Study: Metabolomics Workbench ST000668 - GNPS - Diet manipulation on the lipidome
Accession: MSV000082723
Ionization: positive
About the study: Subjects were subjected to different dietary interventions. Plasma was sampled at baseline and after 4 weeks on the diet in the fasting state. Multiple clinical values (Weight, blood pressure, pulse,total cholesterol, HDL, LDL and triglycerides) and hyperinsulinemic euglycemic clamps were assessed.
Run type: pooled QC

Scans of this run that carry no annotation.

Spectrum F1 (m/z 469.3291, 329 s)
Mass Abund
429.3708 100
165.0899 32
163.1107 6
469.3226 5
205.1208 5

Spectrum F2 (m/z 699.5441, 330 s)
Mass Abund
677.5553 100
184.0727 72
675.5434 63
699.5347 32
469.3624 17
429.3714 9
612.1613 7
640.4707 7
675.4225 6
654.4443 5

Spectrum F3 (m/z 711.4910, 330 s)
Mass Abund
701.5573 100
184.0732 91
711.4875 4

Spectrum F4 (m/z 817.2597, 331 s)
Mass Abund
817.2596 100
804.2615 88
804.5529 52
801.5525 26
59.0628 23
778.2322 15
184.0726 13
219.1731 10
778.5337 7

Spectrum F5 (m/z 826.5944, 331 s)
Mass Abund
817.2576 100
804.2623 74
826.5936 57
808.5834 55
804.5507 43
184.0721 21
801.5498 17
778.2320 10
778.5381 5
219.1744 5

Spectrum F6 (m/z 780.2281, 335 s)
Mass Abund
184.0725 100
749.5524 71
780.2256 52
690.4801 16
566.4885 11
373.0973 8
745.1869 8
357.0665 7
447.1154 4

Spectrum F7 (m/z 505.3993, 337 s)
Mass Abund
149.0216 100
59.0620 84
447.3411 43
429.3805 24
167.0355 20
165.0905 16
289.1765 13
138.0993 6

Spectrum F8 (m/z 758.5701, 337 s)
Mass Abund
689.5544 100
184.0726 76
758.5630 38

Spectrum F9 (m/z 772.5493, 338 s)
Mass Abund
758.5643 100
689.5542 91
772.5430 56
184.0718 46
712.5414 9

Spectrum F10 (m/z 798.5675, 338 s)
Mass Abund
798.5601 100
772.5443 86
758.5646 74
689.5546 59
184.0723 46
712.5428 16
391.2834 13

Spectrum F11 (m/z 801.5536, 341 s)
Mass Abund
801.5446 100
219.1740 81
784.5192 51
728.4592 11
220.1410 9
220.2560 7
203.1426 5
220.0371 5
798.9801 4
219.7926 4
219.8074 4
220.0208 4

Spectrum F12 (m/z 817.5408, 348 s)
Mass Abund
780.5527 100
817.5432 16
184.0724 14
792.5524 13
219.1737 10
